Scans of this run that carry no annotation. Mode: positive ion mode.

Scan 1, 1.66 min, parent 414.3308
67.0441	280
69.0617	313
70.0572	999
84.0716	232
97.0882	237
98.0875	690
103.0422	261
105.0564	391
112.0269	306
114.0771	360
117.0633	300
121.0541	745
124.1016	280
131.0721	441
132.0634	362
143.0690	402
145.0655	276
156.0782	300
210.1110	233
294.1509	247
396.3160	559
397.3151	275

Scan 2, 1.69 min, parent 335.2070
59.0393	493
73.0173	999
89.0496	262
90.0774	241
105.0600	203
113.0202	320
138.0458	121
184.0585	287
199.0966	265
215.1082	214
215.1393	238
223.0713	308
229.0486	404
272.1404	242
291.2294	697
307.0676	151
318.2538	319

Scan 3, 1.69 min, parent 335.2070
100.0985	765
105.0602	338
121.0535	999
137.0302	293
149.0577	275
149.0789	649
165.0515	449
174.0742	523
181.1094	300
190.0719	263
214.0234	476
215.1403	866
216.1186	362
216.1531	281
225.0604	510
245.1600	357
247.0754	475
251.1508	260
294.2234	424
301.1552	283
303.1093	352
319.1757	290

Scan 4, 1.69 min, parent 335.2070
65.0125	90
77.0297	121
91.0420	169
93.0599	764
94.9900	190
103.0450	360
105.0592	999
106.0599	161
121.0525	312
122.0576	179
135.0905	133
139.0948	117
158.0571	123
191.1431	88
199.0729	86
201.0602	145
205.0925	81
215.1395	135
218.1001	123
226.0407	72
249.0901	94
290.1274	75

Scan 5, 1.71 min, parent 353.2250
57.0222	278
99.0687	272
105.0592	155
119.0393	334
123.0674	375
179.0589	646
180.0599	999
208.1158	365
209.1045	221
224.0789	241
229.0678	189
243.1334	582
264.1358	120
282.1262	280
283.1427	276
284.1556	191
292.1156	192
335.1979	197
337.2115	122
339.1261	758

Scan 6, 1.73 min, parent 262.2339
74.0533	624
88.0645	999
122.0683	659
168.0633	222
179.0876	288
189.1154	274
191.1126	255
205.1057	117
214.1976	182
236.1322	230

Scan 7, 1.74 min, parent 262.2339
56.0427	189
57.0596	798
58.0537	265
67.0454	384
74.0499	669
88.0631	592
91.0438	277
93.0578	345
95.0763	338
105.0544	538
112.0306	816
122.0645	222
122.0759	198
132.0707	208
136.0609	216
148.0373	193
164.8152	254
182.1720	253
201.0833	159
214.2068	999
215.2098	453
237.0631	151

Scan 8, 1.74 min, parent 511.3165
55.0460	213
72.0701	381
74.0498	528
86.0826	234
100.0655	284
105.0619	459
123.1023	152
174.0782	146
176.0916	185
203.0431	999
235.1084	146
261.1176	174
277.1479	159
301.1505	224
301.1772	161
331.2449	773
332.1019	170
332.2553	269
342.1200	175
349.2722	186
403.2549	155
511.3180	681

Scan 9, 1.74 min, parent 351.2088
55.0125	779
62.0490	665
101.0477	492
105.0630	478
121.0543	861
197.0686	415
221.1001	530
226.0978	419
231.1170	646
233.1506	636
235.1059	812
241.0891	507
254.0747	598
270.0599	570
291.1230	507
295.1760	425
296.0406	677
307.1609	594
310.1219	999
317.1931	419
333.1796	603
349.0424	444

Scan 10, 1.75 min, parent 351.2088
56.9545	224
77.0269	222
79.0423	237
83.0744	321
91.0436	722
93.0625	789
94.9998	426
97.9987	271
101.0493	285
103.0402	642
105.0608	898
108.0339	439
109.0424	370
121.0526	999
122.0492	314
152.0618	245
179.0578	258
183.0510	259
216.0876	299
244.0729	327
250.1043	232
266.1052	276

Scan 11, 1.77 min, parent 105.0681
51.0118	479
52.0139	82
53.0276	268
55.0434	54
77.0265	999
78.0280	148
79.0414	557
80.0444	97
91.0380	49
103.0409	177

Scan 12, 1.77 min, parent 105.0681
50.0042	167
51.0121	999
52.0167	130
74.0019	51
77.0265	151

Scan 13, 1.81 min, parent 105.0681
51.0141	297
53.0283	88
66.9761	101
67.0449	136
77.0306	999
78.0330	91
79.0453	962
80.0487	100
91.0463	280
103.0440	175

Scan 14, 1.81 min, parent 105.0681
50.0083	207
51.0151	999
52.0176	44
65.0301	129
77.0307	235
103.0432	41

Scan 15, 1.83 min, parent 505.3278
67.0478	77
81.0247	45
93.0670	69
95.0018	149
105.0601	386
109.0911	92
110.0537	63
129.0486	77
165.0804	112
181.1220	53
192.0984	138
198.0773	103
202.0752	73
211.0602	41
239.1471	68
241.0927	80
279.0995	74
364.1027	109
394.2105	69
395.1406	93
406.1792	72
505.3272	999

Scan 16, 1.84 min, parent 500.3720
59.0427	934
105.0589	310
115.0695	201
117.0822	666
166.0402	154
175.1277	281
190.1103	95
193.1305	183
203.0721	105
233.1654	458
291.2062	211
329.1822	257
409.2160	110
416.1419	96
425.3077	173
441.1819	82
466.2893	300
483.3476	999
484.3426	255
485.3480	101
486.1863	83
500.3705	782

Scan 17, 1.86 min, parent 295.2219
55.0103	285
55.0463	999
56.0500	135
57.0634	160
67.0466	862
69.0605	323
71.0783	278
79.0462	461
80.0495	112
81.0276	104
81.0620	317
83.0387	107
83.0771	101
85.0541	126
91.0430	248
93.0607	309
95.0382	95
95.0760	379
101.0843	90
105.0608	249
115.0450	88
251.0821	93

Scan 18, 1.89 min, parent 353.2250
93.0626	38
151.0674	22
283.1940	9
317.2377	31
335.1303	14
335.1631	9
335.2075	24
353.2220	999

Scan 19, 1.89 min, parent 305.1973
77.0371	33
79.0492	70
92.0570	53
99.0372	145
105.0627	236
106.0667	46
117.0786	80
123.0740	43
135.0390	101
138.0883	30
139.1031	63
158.0773	38
159.1189	47
160.1114	87
201.1281	80
202.1346	53
215.1002	84
229.1448	77
261.0726	57
261.1459	40
264.1653	34
305.1931	999

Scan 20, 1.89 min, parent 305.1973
82.0571	85
91.0484	173
95.0771	92
97.0303	86
103.0466	49
105.0642	999
106.0687	128
107.0813	53
109.0764	41
109.0934	68
123.0846	47
134.0723	122

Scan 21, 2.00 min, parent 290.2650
57.0660	15
58.0587	77
83.0795	23
122.0695	12
125.0919	15
131.0776	37
141.1198	21
145.0954	38
149.0909	45
159.1126	14
173.0857	23
175.1019	7
177.1255	60
193.1110	24
195.1317	11
223.1315	11
242.2390	22
246.7537	10
263.1879	18
275.1917	162
276.1971	19
290.2613	999

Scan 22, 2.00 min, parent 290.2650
56.0445	146
57.0654	245
58.0593	146
71.0808	115
74.0536	312
85.0924	138
86.0546	109
88.0700	135
93.0642	181
97.0985	166
109.0594	229
109.0966	156
121.0969	111
133.0930	115
149.0870	286
151.0658	125
163.1027	116
171.0903	138
242.2425	999
243.2411	127
275.1887	168
290.2613	960

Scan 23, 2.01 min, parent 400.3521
70.0601	46
121.0641	30
152.0356	16
200.1294	23
201.9326	28
207.0810	7
310.0891	40
315.1810	12
366.2653	12
384.1322	20
400.3506	999

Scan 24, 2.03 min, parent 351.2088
103.9786	19
105.0645	93
121.0622	59
137.0587	23
225.1033	67
263.1256	64
281.0664	12
294.2441	24
304.2281	47
309.0759	21
333.1912	80
334.1987	18
335.2109	25
351.2138	999

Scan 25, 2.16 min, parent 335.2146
125.0757	34
132.0747	79
187.1163	51
195.0955	118
233.0890	9
246.2381	45
275.2208	19
317.1919	125
335.2166	999

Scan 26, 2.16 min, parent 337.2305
59.0455	138
67.0188	445
89.0557	948
127.0366	199
151.0496	324
153.0926	143
172.1605	302
175.0959	999
178.1163	593
197.0981	578
198.1220	638
214.0907	911
219.1732	357
229.1549	96
267.1241	200
270.9855	138
307.2372	241
319.2078	93
321.2260	361

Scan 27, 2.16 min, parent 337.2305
64.9262	333
79.0504	638
91.0529	116
105.0665	999
106.0639	143
133.0855	707
147.1229	268
151.0964	122
159.0793	290
188.1403	127
195.0741	125
218.1501	129
219.1691	154
239.1227	320
298.1197	53

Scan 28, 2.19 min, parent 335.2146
99.0477	28
143.0874	59
158.0771	54
166.1241	115
179.0911	50
195.0925	145
209.1175	89
210.0958	25
222.1087	104
223.0664	48
296.2535	75
299.1801	17
317.2033	10
320.0631	40
335.2154	999

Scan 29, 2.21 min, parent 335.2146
81.0685	33
172.0796	74
185.0524	29
193.1015	6
195.0978	26
240.1938	18
263.2059	40
301.2202	21
317.2471	26
335.2169	999

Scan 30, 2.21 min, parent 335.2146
69.0703	360
89.0425	350
148.1005	550
179.1441	999
195.0836	451
200.1053	160
226.0779	292
261.1682	635
289.2466	219
294.2962	792
317.1967	621

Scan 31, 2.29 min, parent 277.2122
55.0135	328
67.0124	264
69.0263	701
79.0095	802
81.0254	859
83.0388	503
91.0073	196
93.0226	999
95.0373	404
105.0194	442
107.0389	828
109.0511	603
119.0338	167
121.0497	802
122.0516	182
123.0290	172
123.0616	237
133.0481	504
135.0653	859
149.0786	363
150.0788	151
221.0967	163

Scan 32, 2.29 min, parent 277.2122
52.9975	114
54.9771	110
55.0135	632
65.9974	70
67.0113	499
69.0255	170
76.9946	466
79.0087	999
81.0245	386
85.0196	49
91.0066	453
93.0236	455
94.0261	229
105.0201	145
106.9983	49
107.0349	236
119.0322	88
121.0523	40
126.9995	44
146.0550	76
147.0641	63
204.9591	55

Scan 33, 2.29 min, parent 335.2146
73.0232	894
110.9990	425
149.0757	999
195.0685	549
307.1320	374

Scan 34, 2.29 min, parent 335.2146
62.9377	999
78.9684	243
81.0239	440
105.0215	161
107.0328	151
109.0606	94
133.0512	232
138.9427	269
158.0454	141
161.0180	228
235.2349	120
276.1096	205
291.1852	241
308.1680	302
316.0378	53
317.1601	191
321.1239	924

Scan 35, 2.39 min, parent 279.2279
67.0100	578
71.0047	232
81.0231	999
95.0385	717
109.0486	374
111.0675	137
123.0246	174
123.0678	540
126.0494	194
137.0816	644
147.0606	169
149.0775	203
151.0960	330
163.0920	183
165.0788	137
173.0760	429
177.1083	216
179.0730	140
181.0628	184
187.1039	200
223.1171	272
243.1556	160

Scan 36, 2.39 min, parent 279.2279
52.9970	80
54.9763	100
55.0154	82
57.0314	140
67.0114	999
68.0148	93
69.0257	139
79.0110	127
81.0242	967
82.0271	146
95.0375	788
96.0406	103
107.0358	150
109.0519	528
110.0547	267
123.0273	115
135.0241	85
137.0799	130
138.0815	95
150.0795	88
173.0803	156
187.0920	79

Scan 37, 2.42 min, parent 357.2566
220.1701	56
357.2592	999

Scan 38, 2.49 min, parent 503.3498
489.3470	27
503.3561	999

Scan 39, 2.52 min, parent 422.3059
71.0885	49
88.0738	72
133.0862	15
161.9668	10
177.1154	29
254.2408	7
256.2652	55
318.2089	13
327.8737	5
339.1885	28
407.3264	46
419.7550	6
422.3117	999

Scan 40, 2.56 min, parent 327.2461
131.0971	361
177.1364	999

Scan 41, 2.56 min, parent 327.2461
70.0816	999
81.0964	297
88.0925	809
310.3309	345
311.3359	557
315.3572	202

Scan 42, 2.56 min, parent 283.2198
89.0765	999
133.1207	343
177.1324	712
185.0992	395
257.2499	87

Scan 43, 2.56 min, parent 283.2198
57.0866	999
62.0765	774
71.0320	350
89.0765	43
101.0782	84
144.0981	124
180.1632	123
214.1312	142
267.0175	86
268.3198	377

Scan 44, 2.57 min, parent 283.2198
56.0683	153
57.0859	999
62.0774	469
69.0180	56
81.0862	190
115.0717	144
122.0849	198
187.1658	187
205.0299	63
251.0051	124

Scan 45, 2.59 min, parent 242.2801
55.0517	146
57.0690	999
58.0739	42
77.0369	123
83.0767	72
103.0497	111
105.0695	140
128.0567	90
154.0614	79
228.0553	63

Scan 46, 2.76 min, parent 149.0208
63.0044	12
65.0388	50
81.0336	37
89.0639	58
89.1150	12
90.0617	32
108.0447	26
121.0294	187
133.0175	36
134.0109	22
135.0815	22
149.0233	999

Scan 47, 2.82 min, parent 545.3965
132.0761	11
302.7539	10
343.2616	9
433.2017	6
499.1247	5
516.5009	11
545.3999	999

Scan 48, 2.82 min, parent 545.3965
125.0807	12
198.0710	16
201.0458	22
210.1783	55
233.1678	21
257.1508	22
280.0959	11
291.1040	27
309.1225	18
323.1747	6
342.2017	28
351.2314	7
370.2461	19
438.3470	26
502.3048	8
503.2740	10
528.4357	5
530.4086	38
545.3996	999

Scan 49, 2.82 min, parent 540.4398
59.0578	113
88.0778	208
95.0072	384
138.1233	123
143.0758	96
206.1424	147
256.2628	56
263.0715	101
279.1698	61
283.2592	110
284.2928	133
286.2745	163
328.2027	100
350.8058	69
383.2224	74
425.2271	70
450.2383	146
523.4150	526
524.4126	102
524.4427	94
526.4254	63
540.4423	999

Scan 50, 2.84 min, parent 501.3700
221.1395	64
232.1010	43
316.0910	116
501.3726	999

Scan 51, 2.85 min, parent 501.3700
134.1047	21
189.1271	88
229.2337	64
257.1818	133
258.2698	50
260.2296	238
333.2846	93
339.2384	46
376.2628	67
389.2713	136
391.1871	100
413.7216	370
444.7110	84
471.3864	49
501.3731	999

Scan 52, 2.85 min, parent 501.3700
83.0833	286
97.0619	151
105.0694	314
134.1043	228
135.0353	150
181.0923	267
259.2731	216
306.1782	228
357.0677	211
400.9897	184
446.1924	52
457.2765	186
501.3742	999

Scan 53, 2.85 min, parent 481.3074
83.0104	15
162.0903	14
162.9915	23
283.1660	12
283.2592	24
352.3496	14
365.2607	54
421.2916	258
422.2909	100
423.2919	18
424.3100	23
464.4788	17
474.1884	17
481.3119	999

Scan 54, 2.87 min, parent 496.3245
88.0752	29
111.1186	28
133.0883	47
223.0653	49
254.2486	56
256.2615	639
257.2656	105
274.2739	38
496.3310	999

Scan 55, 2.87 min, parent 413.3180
133.0821	9
135.0880	10
200.1501	17
277.1124	27
302.3014	14
395.3199	40
413.3234	999

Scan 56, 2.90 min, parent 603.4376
82.0647	15
213.1041	10
257.0663	14
263.0491	10
445.3195	18
539.2440	13
539.3408	6
546.3174	12
603.4432	999

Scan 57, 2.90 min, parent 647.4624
80.9477	92
117.0897	83
329.7217	226
604.3553	58
640.6903	198
647.4636	999

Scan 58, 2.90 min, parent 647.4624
69.0688	124
73.0448	397
91.0513	138
111.1135	285
133.1046	274
138.1311	163
146.1240	167
227.1054	231
256.2682	209
304.1982	132
307.2492	268
372.0900	205
414.2823	118
421.1728	153
477.3135	100
544.3467	109
551.3818	154
587.4759	107
608.4938	98
632.4697	205
645.7497	104
647.4682	999

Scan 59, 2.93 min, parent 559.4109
117.0928	116
338.2346	100
445.2810	113
492.1882	120
519.3124	103
551.3741	43
551.9487	53
559.4172	999

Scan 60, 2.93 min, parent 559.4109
59.0500	127
90.9748	34
119.0955	191
137.0022	120
192.0439	25
197.0559	87
198.1260	73
206.0337	157
207.0369	104
252.2670	57
256.2581	147
281.2900	56
284.2964	90
323.1879	30
361.1545	57
559.4092	999

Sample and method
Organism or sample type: Antarctic bacteria
Acquired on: Agilent QTOF
Study: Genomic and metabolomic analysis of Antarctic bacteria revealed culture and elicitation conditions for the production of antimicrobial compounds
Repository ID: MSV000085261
